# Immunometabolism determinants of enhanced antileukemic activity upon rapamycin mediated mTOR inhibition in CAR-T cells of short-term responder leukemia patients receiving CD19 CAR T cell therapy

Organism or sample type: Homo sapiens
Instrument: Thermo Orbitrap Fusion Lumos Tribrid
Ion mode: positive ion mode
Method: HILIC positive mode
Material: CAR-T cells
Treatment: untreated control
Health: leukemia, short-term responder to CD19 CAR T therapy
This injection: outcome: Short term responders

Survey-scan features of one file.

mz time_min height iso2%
179.0353 9.81 1.3e6 -
181.0335 9.81 6.0e5 -
164.1282 9.81 1.6e5 -
79.9897 9.82 5.8e5 -
196.9524 9.82 2.1e5 -
365.9207 9.82 1.4e5 -
156.0421 9.83 1.3e6 -
294.9296 9.83 7.9e5 -
94.9296 9.83 6.8e5 -
156.0785 9.83 4.7e5 -
340.9782 9.83 3.5e5 -
212.8702 9.83 2.0e5 -
96.9277 9.83 1.2e5 -
122.0713 9.84 1.1e6 -
144.0478 9.84 5.1e5 -
438.9556 9.84 4.0e5 -
371.1016 9.84 2.0e5 -
414.8974 9.85 1.1e6 -
372.8293 9.85 7.4e5 -
406.8270 9.85 7.2e5 -
408.8247 9.85 4.8e5 -
312.8453 9.85 3.5e5 -
710.7856 9.85 3.3e5 -
116.8909 9.85 2.5e5 -
508.7993 9.85 2.4e5 -
79.9896 9.86 1.3e6 -
114.8929 9.86 1.2e6 -
504.8037 9.86 9.1e5 -
725.8052 9.86 6.3e5 -
604.7787 9.86 4.4e5 -
826.7762 9.86 4.2e5 -
237.8916 9.86 3.0e5 -
533.8479 9.86 2.6e5 -
317.9239 9.86 2.1e5 -
334.8688 9.87 4.3e5 -
178.2873 9.87 3.8e5 -
166.9507 9.87 3.3e5 -
210.8728 9.87 3.3e5 -
416.8955 9.87 3.3e5 -
702.7553 9.87 1.9e5 -
410.8220 9.87 1.5e5 -
140.9364 9.88 1.3e6 -
612.8094 9.88 1.2e6 -
416.8557 9.88 1.2e6 -
506.8011 9.88 7.0e5 -
516.8307 9.88 6.2e5 -
602.7809 9.88 6.0e5 -
512.8740 9.88 5.6e5 -
418.8541 9.88 5.4e5 -
83.2228 9.88 4.8e5 -
470.8062 9.88 3.4e5 -
152.9351 9.88 2.2e5 -
700.7573 9.88 2.2e5 -
534.8428 9.88 2.0e5 -
83.7225 9.88 1.8e5 -
410.8789 9.88 1.5e5 -
588.8603 9.88 1.3e5 -
222.8998 9.89 6.3e5 -
614.8078 9.89 6.2e5 -
83.2244 9.89 3.8e5 -
606.7774 9.89 1.9e5 -
314.8981 9.89 1.9e5 -
712.7833 9.89 1.8e5 -
666.7604 9.89 1.6e5 -
403.9679 9.90 8.3e5 -
610.8509 9.90 4.1e5 -
137.9404 9.90 2.5e5 -
322.8749 9.90 2.4e5 -
81.9878 9.90 2.2e5 -
501.9447 9.91 3.6e5 -
405.9660 9.91 3.3e5 -
124.9226 9.91 2.9e5 -
684.7873 9.91 2.5e5 -
490.8831 9.91 1.9e5 -
330.7881 9.91 1.5e5 -
132.1019 9.92 1.1e6 -
83.0603 9.92 9.2e5 -
178.8735 9.92 5.7e5 -
599.9215 9.92 2.7e5 -
374.8272 9.92 2.4e5 -
697.8986 9.92 2.1e5 -
309.8532 9.92 1.3e5 -
392.9064 9.93 9.9e5 -
136.9342 9.93 9.9e5 -
305.9908 9.93 8.3e5 -
94.9295 9.93 7.0e5 -
220.9416 9.93 3.2e5 -
210.0118 9.93 2.8e5 -
307.9887 9.93 2.8e5 -
278.9526 9.93 1.6e5 -
77.9264 9.93 1.1e5 -
86.0964 9.94 7.4e5 -
290.8839 9.94 6.6e5 -
298.9866 9.94 5.3e5 -
312.9024 9.94 4.4e5 -
394.9044 9.94 2.7e5 -
292.8819 9.94 2.2e5 -
396.9635 9.94 2.0e5 -
514.8722 9.94 2.0e5 -
371.1014 9.95 2.4e5 -
277.1046 9.95 2.2e5 -
261.0307 9.96 8.8e5 -
233.0789 9.96 6.5e5 -
189.0525 9.96 2.9e5 -
299.0103 9.96 1.2e5 -
94.9296 9.96 6.9e5 -
125.1073 9.96 4.0e5 -
100.0869 9.96 3.0e5 -
232.8110 9.96 2.8e5 -
196.9523 9.96 2.1e5 -
164.1281 9.96 1.8e5 -
98.0713 9.96 1.4e5 -
223.0748 9.97 1.2e6 5
86.0964 9.97 9.7e5 -
288.8403 9.97 1.3e5 -
284.8054 9.97 1.2e5 -
106.0863 9.98 1.3e6 -
266.8393 9.98 1.5e5 -
178.1227 9.98 1.2e5 -
104.1070 9.98 1.2e5 -
265.1773 9.99 2.1e5 -
286.8030 9.99 1.2e5 -
253.1659 9.99 1.1e5 -
124.0869 10.00 4.9e5 -
81.0447 10.00 4.8e5 -
162.0087 10.00 2.6e5 -
147.9837 10.00 1.6e5 -
176.1394 10.01 1.8e5 -
119.1260 10.01 1.7e5 -
164.0069 10.01 1.2e5 -
100.0869 10.02 4.6e5 -
89.0345 10.02 2.7e5 -
102.0550 10.03 2.3e5 -
267.9680 10.03 1.2e5 -
81.0447 10.04 4.9e5 -
130.1590 10.04 4.0e5 -
194.8549 10.04 3.7e5 -
160.9014 10.04 1.9e5 -
139.9146 10.06 3.3e5 -
88.0757 10.06 3.1e5 -
160.1080 10.07 6.1e5 -
125.1073 10.07 6.1e5 -
100.0869 10.07 4.3e5 -
237.0905 10.07 2.0e5 -
124.0869 10.08 5.7e5 -
81.0447 10.10 5.0e5 -
130.1590 10.10 4.5e5 -
179.0485 10.12 3.9e5 -
89.0345 10.12 3.7e5 -
97.0760 10.12 2.0e5 -
217.0044 10.12 1.5e5 -
102.1277 10.15 9.8e5 -
158.1288 10.15 4.5e5 -
124.0869 10.16 6.1e5 -
363.1697 10.16 4.6e5 -
266.0806 10.16 1.7e5 -
401.1254 10.16 1.2e5 -
81.0447 10.17 5.3e5 -
122.0811 10.17 4.3e5 -
150.0583 10.17 3.7e5 -
116.0706 10.17 2.8e5 -
91.0502 10.17 1.9e5 -
402.9296 10.17 1.7e5 -
88.0757 10.18 3.4e5 -
133.0971 10.18 2.9e5 -
139.1230 10.18 2.2e5 -
225.0905 10.19 1.6e5 -
386.9557 10.20 1.9e5 -
220.0752 10.20 1.8e5 -
158.1539 10.20 1.6e5 -
197.1284 10.20 1.4e5 -
337.1428 10.20 1.1e5 -
328.9971 10.21 1.2e6 -
122.0811 10.21 4.9e5 -
102.0549 10.21 2.5e5 -
122.0964 10.21 2.4e5 -
330.9948 10.21 1.8e5 -
157.1084 10.21 1.5e5 -
101.0709 10.21 1.3e5 -
130.1590 10.22 5.0e5 -
389.0093 10.22 1.3e5 -
311.1385 10.23 1.9e5 -
152.0473 10.23 1.5e5 -
138.0913 10.23 1.5e5 -
505.1631 10.23 1.3e5 -
129.0658 10.23 1.1e5 -
275.0673 10.24 1.1e6 -
313.0233 10.24 1.0e6 -
102.1277 10.24 1.0e6 -
195.1227 10.24 6.4e5 -
151.0965 10.24 3.9e5 -
95.0603 10.24 2.7e5 -
262.0857 10.24 2.6e5 -
202.2165 10.24 2.1e5 -
100.0869 10.24 1.8e5 -
81.0447 10.25 5.5e5 -
147.0764 10.25 3.8e5 -
251.0698 10.25 2.6e5 -
159.9700 10.25 1.1e5 -
288.2535 10.25 1.1e5 -
